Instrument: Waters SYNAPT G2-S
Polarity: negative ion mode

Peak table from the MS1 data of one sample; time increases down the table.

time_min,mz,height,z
9.87,369.291,2.7e2,-
9.87,113.938,2.4e2,-
9.87,354.195,1.5e2,-
9.92,585.330,2.0e2,-
9.92,86.998,1.8e2,-
9.92,156.990,1.7e2,-
9.92,197.161,1.3e2,-
9.97,475.154,2.6e2,-
9.97,792.441,2.4e2,-
9.97,411.335,2.0e2,-
9.97,569.271,1.2e2,-
10.02,529.399,2.2e2,-
10.02,251.097,2.2e2,-
10.02,249.119,2.2e2,-
10.02,290.138,2.2e2,-
10.02,342.199,2.1e2,-
10.02,951.599,2.0e2,-
10.02,350.118,1.8e2,-
10.02,299.185,1.8e2,-
10.02,237.082,1.6e2,-
10.02,166.934,1.6e2,-
10.02,378.907,1.5e2,-
10.07,357.155,2.6e2,-
10.07,341.138,2.6e2,-
10.07,162.991,2.1e2,-
10.07,251.133,2.0e2,-
10.07,186.121,2.0e2,-
10.07,557.302,1.9e2,-
10.07,565.290,1.9e2,-
10.07,301.163,1.8e2,-
10.07,371.231,1.8e2,-
10.07,309.204,1.6e2,-
10.12,259.037,2.4e2,-
10.12,171.073,2.0e2,-
10.12,517.367,1.9e2,-
10.12,210.083,1.6e2,-
10.12,968.590,1.4e2,-
10.20,239.071,2.4e2,-
10.20,429.138,1.7e2,-
10.20,441.183,1.7e2,-
10.20,260.109,1.6e2,-
10.20,190.020,1.6e2,-
10.20,275.166,1.5e2,-
10.20,196.991,1.4e2,-
10.20,69.008,1.4e2,-
10.20,172.955,1.4e2,-
10.25,1031.487,2.3e2,-
10.25,171.111,1.8e2,-
10.25,146.994,1.6e2,-
10.25,411.173,1.2e2,-
10.30,491.322,2.6e2,-
10.30,379.087,2.5e2,-
10.30,197.998,2.4e2,-
10.30,351.177,2.0e2,-
10.30,395.249,1.8e2,-
10.30,249.035,1.6e2,-
10.30,503.297,1.6e2,-
10.30,481.279,1.5e2,-
10.35,199.104,2.3e2,-
10.35,792.431,2.1e2,-
10.35,197.067,1.9e2,-
10.35,840.421,1.8e2,-
10.35,469.266,1.8e2,-
10.35,176.968,1.7e2,-
10.35,471.313,1.5e2,-
10.35,231.105,1.2e2,-
10.35,395.305,1.1e2,-
10.40,93.047,2.1e2,-
10.40,178.986,2.0e2,-
10.40,666.019,1.9e2,-
10.40,164.904,1.8e2,-
10.40,377.075,1.8e2,-
10.40,257.215,1.8e2,-
10.40,253.085,1.6e2,-
10.40,292.985,1.6e2,-
10.45,286.144,2.1e2,-
10.45,381.364,1.9e2,-
10.45,213.061,1.9e2,-
10.45,443.282,1.7e2,-
10.45,118.977,1.4e2,-
10.50,349.197,2.6e2,-
10.50,181.059,1.8e2,-
10.50,492.331,1.8e2,-
10.50,323.154,1.6e2,-
10.50,84.951,1.5e2,-
10.50,337.163,1.5e2,-
10.56,1017.571,2.0e2,-
10.56,425.348,1.6e2,-
10.56,379.169,1.6e2,-
10.56,154.072,1.5e2,-
10.56,215.042,1.4e2,-
10.61,1065.560,2.6e2,-
10.61,741.453,2.6e2,-
10.61,295.177,2.3e2,-
10.61,377.151,2.1e2,-
10.61,295.154,2.1e2,-
10.61,228.165,2.1e2,-
10.61,283.154,1.7e2,-
10.61,227.170,1.6e2,-
10.61,327.253,1.5e2,-
